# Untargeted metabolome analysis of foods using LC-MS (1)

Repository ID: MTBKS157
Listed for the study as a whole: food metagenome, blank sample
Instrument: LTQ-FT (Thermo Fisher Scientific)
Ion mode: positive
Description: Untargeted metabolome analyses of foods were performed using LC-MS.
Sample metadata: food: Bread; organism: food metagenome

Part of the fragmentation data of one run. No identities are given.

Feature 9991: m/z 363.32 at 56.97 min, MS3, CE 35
{"mz_array": [148.117, 184.023, 194.122, 232.133, 238.330, 247.225, 274.059, 275.327, 291.144, 292.169, 345.125, 346.457, 347.417],
 "intensity_array": [5, 2, 5, 3, 4, 3, 14, 14, 9, 34, 30, 100, 28]}

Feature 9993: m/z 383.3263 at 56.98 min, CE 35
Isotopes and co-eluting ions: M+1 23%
{"mz_array": [365.339],
 "intensity_array": [100]}

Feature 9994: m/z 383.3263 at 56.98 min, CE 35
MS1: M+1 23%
{"mz_array": [365.451, 366.390],
 "intensity_array": [7, 100]}

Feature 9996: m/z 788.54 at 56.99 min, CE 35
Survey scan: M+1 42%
{"mz_array": [603.572, 693.310, 722.599, 770.566, 771.300],
 "intensity_array": [100, 5, 5, 3, 2]}

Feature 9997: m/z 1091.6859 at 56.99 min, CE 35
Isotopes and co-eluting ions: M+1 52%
{"mz_array": [498.569, 542.442, 752.582, 978.680, 1026.646, 1069.156, 1072.122],
 "intensity_array": [32, 32, 31, 100, 32, 14, 48]}

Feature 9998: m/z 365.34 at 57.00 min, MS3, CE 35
{"mz_array": [231.282, 259.191, 330.316, 348.281],
 "intensity_array": [2, 5, 10, 100]}

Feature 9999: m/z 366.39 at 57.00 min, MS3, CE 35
{"mz_array": [260.242, 321.248, 331.421, 348.375, 349.412],
 "intensity_array": [7, 3, 12, 9, 100]}

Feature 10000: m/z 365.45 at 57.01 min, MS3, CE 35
{"mz_array": [107.066, 163.078, 182.056, 252.244, 254.174, 259.453, 321.108, 330.275, 347.301, 348.389, 349.369],
 "intensity_array": [6, 5, 5, 5, 6, 3, 5, 12, 13, 100, 58]}

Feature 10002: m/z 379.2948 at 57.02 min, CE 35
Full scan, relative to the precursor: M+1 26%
{"mz_array": [361.331],
 "intensity_array": [100]}

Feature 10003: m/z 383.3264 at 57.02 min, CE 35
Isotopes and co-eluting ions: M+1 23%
{"mz_array": [365.556, 366.396],
 "intensity_array": [15, 100]}

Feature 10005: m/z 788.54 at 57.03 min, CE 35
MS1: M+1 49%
{"mz_array": [535.118, 603.465, 662.000, 736.821],
 "intensity_array": [4, 100, 3, 32]}

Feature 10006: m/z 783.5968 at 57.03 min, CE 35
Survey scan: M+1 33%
{"mz_array": [379.302, 401.714, 545.721, 583.179, 587.196, 610.590, 635.961, 640.549, 688.864, 690.002, 730.958],
 "intensity_array": [10, 11, 21, 15, 43, 57, 55, 11, 100, 15, 15]}

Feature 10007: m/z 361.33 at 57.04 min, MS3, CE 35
{"mz_array": [227.145, 245.246, 247.124, 255.277, 272.146, 273.237, 290.210, 343.467, 344.314],
 "intensity_array": [3, 9, 4, 4, 2, 12, 41, 17, 100]}

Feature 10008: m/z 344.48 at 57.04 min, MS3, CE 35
{"mz_array": [165.131, 174.241, 178.204, 183.327, 194.251, 206.107, 216.132, 218.290, 220.243, 227.234, 230.306, 245.394, 260.295, 272.324, 274.509, 290.297, 316.345, 326.357],
 "intensity_array": [9, 10, 17, 26, 36, 51, 45, 12, 9, 26, 16, 100, 21, 16, 22, 10, 41, 27]}

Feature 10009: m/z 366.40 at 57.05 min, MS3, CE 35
{"mz_array": [260.244, 331.371, 348.206, 349.361],
 "intensity_array": [4, 7, 7, 100]}

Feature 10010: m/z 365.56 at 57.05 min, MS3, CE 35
{"mz_array": [231.202, 232.302, 259.247, 260.179, 330.435, 331.328, 348.306, 349.334],
 "intensity_array": [3, 2, 5, 3, 8, 7, 100, 76]}

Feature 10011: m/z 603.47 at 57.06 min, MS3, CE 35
{"mz_array": [176.315, 247.285, 265.218, 319.352, 321.079, 341.154, 476.635],
 "intensity_array": [64, 9, 100, 49, 11, 27, 14]}

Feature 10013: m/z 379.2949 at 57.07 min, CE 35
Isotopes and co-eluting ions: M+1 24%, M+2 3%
{"mz_array": [344.262, 361.303],
 "intensity_array": [2, 100]}

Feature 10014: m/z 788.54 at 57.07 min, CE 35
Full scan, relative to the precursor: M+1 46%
{"mz_array": [525.416, 603.568, 734.646, 751.572, 783.234],
 "intensity_array": [3, 100, 2, 8, 3]}

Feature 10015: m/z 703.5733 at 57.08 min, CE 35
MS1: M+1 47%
{"mz_array": [307.237, 341.279, 379.271, 439.038, 458.089, 465.475, 481.296, 502.579, 541.652, 583.355, 600.038, 685.391, 692.736],
 "intensity_array": [6, 21, 46, 24, 26, 12, 15, 13, 6, 4, 17, 100, 18]}

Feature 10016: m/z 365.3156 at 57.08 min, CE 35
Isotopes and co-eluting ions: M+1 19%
{"mz_array": [259.165, 276.141, 320.366, 347.263, 348.314],
 "intensity_array": [5, 2, 2, 10, 100]}

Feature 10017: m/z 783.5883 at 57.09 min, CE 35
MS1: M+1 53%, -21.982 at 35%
{"mz_array": [322.851, 344.344, 361.288, 379.319, 434.450, 618.851, 620.640, 630.913, 652.665, 695.245, 702.312, 705.108, 739.763, 743.999, 746.334, 748.723, 757.656, 770.411],
 "intensity_array": [20, 24, 23, 100, 9, 14, 12, 19, 46, 49, 38, 13, 56, 44, 12, 41, 35, 48]}

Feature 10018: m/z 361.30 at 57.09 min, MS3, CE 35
{"mz_array": [227.219, 245.251, 247.228, 255.296, 272.658, 273.333, 290.198, 343.476, 344.394],
 "intensity_array": [3, 9, 2, 4, 3, 7, 35, 12, 100]}

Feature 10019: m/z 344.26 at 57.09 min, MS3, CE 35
{"mz_array": [112.143, 171.202, 171.911, 174.951, 185.094, 194.120, 204.284, 206.017, 217.880, 220.001, 228.175, 237.436, 247.184, 302.361, 316.285, 326.125],
 "intensity_array": [17, 13, 77, 47, 48, 63, 44, 100, 29, 14, 12, 17, 22, 81, 48, 47]}

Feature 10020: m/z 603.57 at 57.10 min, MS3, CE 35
{"mz_array": [263.423, 265.503, 341.526, 389.476, 529.745],
 "intensity_array": [52, 100, 10, 16, 32]}

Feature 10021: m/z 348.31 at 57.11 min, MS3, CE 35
{"mz_array": [113.018, 121.009, 135.049, 159.133, 173.086, 182.219, 189.136, 231.271, 237.951, 241.401, 249.195, 258.389, 260.449, 276.091, 278.191, 302.265, 320.327, 330.306],
 "intensity_array": [7, 7, 20, 14, 6, 7, 8, 50, 10, 8, 12, 15, 14, 10, 17, 31, 29, 100]}

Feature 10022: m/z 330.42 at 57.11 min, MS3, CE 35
{"mz_array": [123.780, 135.000, 139.954, 161.002, 162.979, 166.002, 177.220, 179.239, 191.089, 204.262, 215.313, 231.098, 232.098, 241.301, 248.349, 259.282, 260.563, 288.528],
 "intensity_array": [11, 9, 9, 23, 24, 13, 18, 15, 9, 28, 22, 32, 20, 22, 15, 100, 33, 11]}

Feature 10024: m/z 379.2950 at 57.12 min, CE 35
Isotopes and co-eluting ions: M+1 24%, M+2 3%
{"mz_array": [361.300],
 "intensity_array": [100]}

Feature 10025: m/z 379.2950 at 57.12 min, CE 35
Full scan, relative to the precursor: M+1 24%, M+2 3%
{"mz_array": [344.363, 345.367, 361.390, 362.349],
 "intensity_array": [2, 2, 100, 78]}

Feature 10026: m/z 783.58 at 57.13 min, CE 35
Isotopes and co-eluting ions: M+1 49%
{"mz_array": [379.395, 598.299, 748.697, 755.836, 770.317, 771.474],
 "intensity_array": [31, 29, 16, 59, 100, 31]}

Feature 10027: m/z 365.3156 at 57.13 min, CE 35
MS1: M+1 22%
{"mz_array": [259.263, 348.232],
 "intensity_array": [5, 100]}

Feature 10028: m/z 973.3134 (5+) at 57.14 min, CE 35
{"mz_array": [903.310, 912.608, 934.932, 952.381, 1058.923, 1088.373, 1140.250, 1168.318, 1780.207, 1902.401, 1906.347, 1957.469, 1962.026, 1964.012, 1973.942, 1976.649, 1992.149, 1993.210],
 "intensity_array": [6, 5, 28, 17, 13, 10, 28, 26, 17, 6, 12, 9, 13, 18, 12, 100, 23, 19]}

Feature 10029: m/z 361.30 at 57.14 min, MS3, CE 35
{"mz_array": [227.232, 245.173, 247.174, 255.146, 272.404, 273.172, 290.267, 326.312, 343.457, 344.331],
 "intensity_array": [3, 8, 3, 5, 2, 10, 36, 2, 15, 100]}

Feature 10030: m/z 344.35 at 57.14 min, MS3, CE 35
{"mz_array": [166.053, 178.134, 194.219, 204.173, 206.281, 218.091, 227.073, 245.174, 254.873, 259.187, 261.234, 267.257, 273.253, 274.267, 300.341, 302.100, 316.267, 326.263],
 "intensity_array": [5, 11, 13, 33, 21, 44, 6, 100, 12, 27, 7, 9, 28, 25, 8, 83, 16, 69]}

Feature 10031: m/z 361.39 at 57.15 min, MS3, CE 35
{"mz_array": [227.239, 245.219, 247.141, 255.277, 273.207, 290.165, 326.381, 343.539, 344.310, 345.359],
 "intensity_array": [3, 9, 4, 5, 10, 38, 2, 16, 100, 2]}

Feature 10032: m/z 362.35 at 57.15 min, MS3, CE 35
{"mz_array": [228.221, 245.199, 246.161, 248.305, 255.177, 256.243, 273.145, 274.256, 290.331, 291.271, 344.322, 345.428],
 "intensity_array": [3, 3, 6, 3, 2, 4, 4, 8, 10, 26, 21, 100]}

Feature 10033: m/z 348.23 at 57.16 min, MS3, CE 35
{"mz_array": [108.989, 121.100, 150.087, 161.202, 163.228, 175.031, 177.144, 196.283, 231.270, 249.310, 260.408, 265.963, 276.402, 278.267, 285.410, 303.442, 320.426, 330.403],
 "intensity_array": [5, 6, 7, 5, 14, 11, 5, 5, 16, 15, 6, 5, 7, 12, 6, 13, 26, 100]}

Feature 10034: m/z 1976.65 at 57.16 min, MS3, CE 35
{"mz_array": [1843.807, 1860.507, 1864.908, 1877.434, 1885.120, 1886.025, 1898.551, 1910.304, 1921.778, 1923.567, 1928.274, 1930.907, 1944.715, 1949.517, 1953.574, 1965.668, 1969.691, 1971.332],
 "intensity_array": [5, 99, 100, 6, 5, 20, 6, 9, 74, 14, 6, 16, 16, 37, 34, 82, 15, 53]}

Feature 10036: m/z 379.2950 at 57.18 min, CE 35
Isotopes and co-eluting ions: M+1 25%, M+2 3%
{"mz_array": [361.332, 362.321],
 "intensity_array": [100, 68]}

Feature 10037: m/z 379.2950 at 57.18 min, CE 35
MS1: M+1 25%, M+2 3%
{"mz_array": [346.359, 361.390, 363.356],
 "intensity_array": [3, 6, 100]}

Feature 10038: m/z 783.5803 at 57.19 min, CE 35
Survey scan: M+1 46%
{"mz_array": [379.200, 404.478, 477.448, 575.062, 605.201, 621.025, 638.121, 647.098, 698.830, 731.627, 747.557, 757.892, 764.795, 768.681],
 "intensity_array": [37, 26, 26, 11, 81, 12, 54, 16, 55, 58, 62, 77, 70, 100]}

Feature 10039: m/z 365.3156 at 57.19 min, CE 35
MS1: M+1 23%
{"mz_array": [259.228, 330.294, 347.299, 348.367],
 "intensity_array": [4, 8, 8, 100]}

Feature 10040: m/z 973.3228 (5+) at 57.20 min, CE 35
{"mz_array": [934.875, 1059.001, 1088.133, 1140.246, 1852.787, 1886.531, 1912.366, 1927.296, 1956.115, 1957.281, 1963.547, 1965.494, 1968.111, 1977.411, 1978.710, 1981.280, 1988.506, 1997.289],
 "intensity_array": [59, 18, 26, 19, 29, 32, 22, 100, 28, 21, 19, 30, 16, 33, 30, 65, 23, 17]}

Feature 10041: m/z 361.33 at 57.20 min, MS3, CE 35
{"mz_array": [227.119, 245.256, 247.155, 255.236, 272.459, 273.158, 290.187, 326.406, 343.620, 344.342, 345.338],
 "intensity_array": [4, 9, 4, 5, 3, 8, 38, 2, 20, 100, 2]}

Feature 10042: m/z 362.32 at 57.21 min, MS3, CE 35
{"mz_array": [246.275, 248.251, 255.213, 256.140, 273.301, 274.162, 290.238, 291.220, 327.219, 344.440, 345.316],
 "intensity_array": [6, 3, 2, 4, 6, 7, 7, 35, 3, 19, 100]}

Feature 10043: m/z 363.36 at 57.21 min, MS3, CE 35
{"mz_array": [219.162, 245.606, 246.335, 247.207, 256.304, 257.200, 274.083, 275.196, 290.587, 291.300, 292.295, 328.250, 345.563, 346.452],
 "intensity_array": [2, 2, 2, 5, 2, 3, 3, 9, 3, 10, 24, 2, 19, 100]}

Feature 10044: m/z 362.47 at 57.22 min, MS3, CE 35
{"mz_array": [165.089, 219.510, 245.264, 246.302, 247.251, 248.131, 256.190, 257.201, 273.359, 274.342, 275.165, 291.242, 292.230, 318.478, 328.555, 344.471, 345.449, 346.339],
 "intensity_array": [2, 2, 3, 8, 3, 2, 5, 3, 8, 8, 2, 15, 24, 3, 3, 5, 57, 100]}

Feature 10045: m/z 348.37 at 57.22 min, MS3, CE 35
{"mz_array": [108.990, 140.932, 148.908, 150.109, 152.969, 160.899, 175.091, 201.083, 205.177, 217.054, 231.180, 234.117, 249.128, 259.252, 278.357, 303.237, 320.447, 330.291],
 "intensity_array": [5, 5, 11, 7, 5, 6, 10, 12, 6, 9, 20, 11, 5, 8, 11, 12, 19, 100]}

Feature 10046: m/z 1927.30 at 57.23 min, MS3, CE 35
{"mz_array": [1782.073, 1817.990, 1835.635, 1852.077, 1863.168, 1876.234, 1887.572, 1895.285, 1896.333, 1902.603, 1904.579, 1911.729, 1914.840, 1920.556, 1923.649, 1925.425],
 "intensity_array": [32, 2, 3, 7, 8, 11, 18, 7, 19, 10, 22, 45, 44, 100, 6, 3]}

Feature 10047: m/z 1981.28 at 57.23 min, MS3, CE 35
{"mz_array": [1688.152, 1801.810, 1844.020, 1893.309, 1917.667, 1922.957, 1924.878, 1932.641, 1936.594, 1942.024, 1946.426, 1950.085, 1956.918, 1961.898, 1968.685, 1973.802, 1976.170, 1977.615],
 "intensity_array": [41, 76, 14, 12, 59, 68, 11, 22, 11, 28, 59, 20, 16, 38, 60, 13, 100, 17]}

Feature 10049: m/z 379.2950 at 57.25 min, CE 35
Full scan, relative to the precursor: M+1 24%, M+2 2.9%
{"mz_array": [361.331, 362.325],
 "intensity_array": [40, 100]}

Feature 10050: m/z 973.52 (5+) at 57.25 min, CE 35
{"mz_array": [1887.104, 1916.039, 1917.105, 1931.813, 1943.122, 1947.258, 1948.170, 1951.802, 1952.917, 1954.538, 1955.391, 1961.803, 1965.051, 1970.434, 1976.587, 1986.982, 1992.634, 1995.387],
 "intensity_array": [15, 9, 11, 44, 7, 7, 7, 33, 29, 7, 6, 28, 19, 19, 19, 33, 22, 100]}

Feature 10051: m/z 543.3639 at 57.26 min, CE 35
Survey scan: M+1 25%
{"mz_array": [459.344, 489.385, 507.332, 525.359],
 "intensity_array": [13, 17, 13, 100]}

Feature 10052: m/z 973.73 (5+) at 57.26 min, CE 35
{"mz_array": [906.642, 934.890, 952.280, 1059.167, 1087.604, 1112.134, 1140.228, 1168.383, 1903.766, 1939.195, 1949.443, 1952.775, 1961.416, 1965.256, 1968.187, 1977.826, 1982.527, 1999.199],
 "intensity_array": [4, 18, 9, 12, 26, 3, 10, 5, 5, 7, 6, 11, 4, 15, 6, 100, 13, 8]}

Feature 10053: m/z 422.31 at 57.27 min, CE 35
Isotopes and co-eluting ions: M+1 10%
{"mz_array": [186.990, 237.064, 265.306, 267.104, 297.232, 298.966, 351.194, 357.311, 369.317, 373.124, 373.899, 377.050, 380.862, 385.986, 391.145, 404.014, 404.757, 408.477],
 "intensity_array": [17, 17, 35, 17, 19, 18, 49, 15, 41, 17, 41, 18, 27, 57, 28, 80, 100, 17]}

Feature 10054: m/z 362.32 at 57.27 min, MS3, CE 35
{"mz_array": [245.182, 246.259, 256.148, 273.082, 274.260, 290.364, 291.206, 327.497, 344.399, 345.315],
 "intensity_array": [4, 8, 4, 5, 11, 9, 29, 2, 21, 100]}

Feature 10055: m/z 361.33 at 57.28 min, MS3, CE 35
{"mz_array": [194.204, 195.149, 227.262, 229.121, 245.284, 247.363, 255.100, 264.319, 273.213, 290.221, 291.373, 343.366, 344.313, 345.265],
 "intensity_array": [4, 2, 3, 3, 6, 3, 3, 4, 11, 25, 4, 15, 100, 23]}

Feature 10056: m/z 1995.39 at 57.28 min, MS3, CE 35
{"mz_array": [1803.412, 1863.073, 1904.411, 1925.123, 1930.015, 1935.160, 1952.061, 1953.606, 1956.797, 1966.584, 1971.206, 1974.071, 1976.794, 1979.006, 1980.528, 1989.600, 1991.925, 1993.016],
 "intensity_array": [5, 4, 6, 5, 100, 6, 5, 85, 17, 11, 11, 10, 5, 3, 28, 6, 32, 4]}

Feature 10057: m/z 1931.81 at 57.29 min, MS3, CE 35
{"mz_array": [1765.626, 1823.335, 1842.906, 1857.410, 1870.156, 1875.093, 1878.398, 1884.021, 1885.612, 1889.080, 1892.054, 1897.331, 1906.557, 1909.185, 1914.309, 1915.243, 1926.175, 1928.334],
 "intensity_array": [3, 3, 4, 2, 11, 4, 3, 9, 3, 3, 30, 29, 6, 56, 8, 100, 8, 10]}

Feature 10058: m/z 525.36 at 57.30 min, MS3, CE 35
{"mz_array": [236.358, 363.431, 441.344, 447.430, 459.465, 471.423, 489.403, 507.411],
 "intensity_array": [4, 2, 8, 7, 100, 11, 83, 38]}
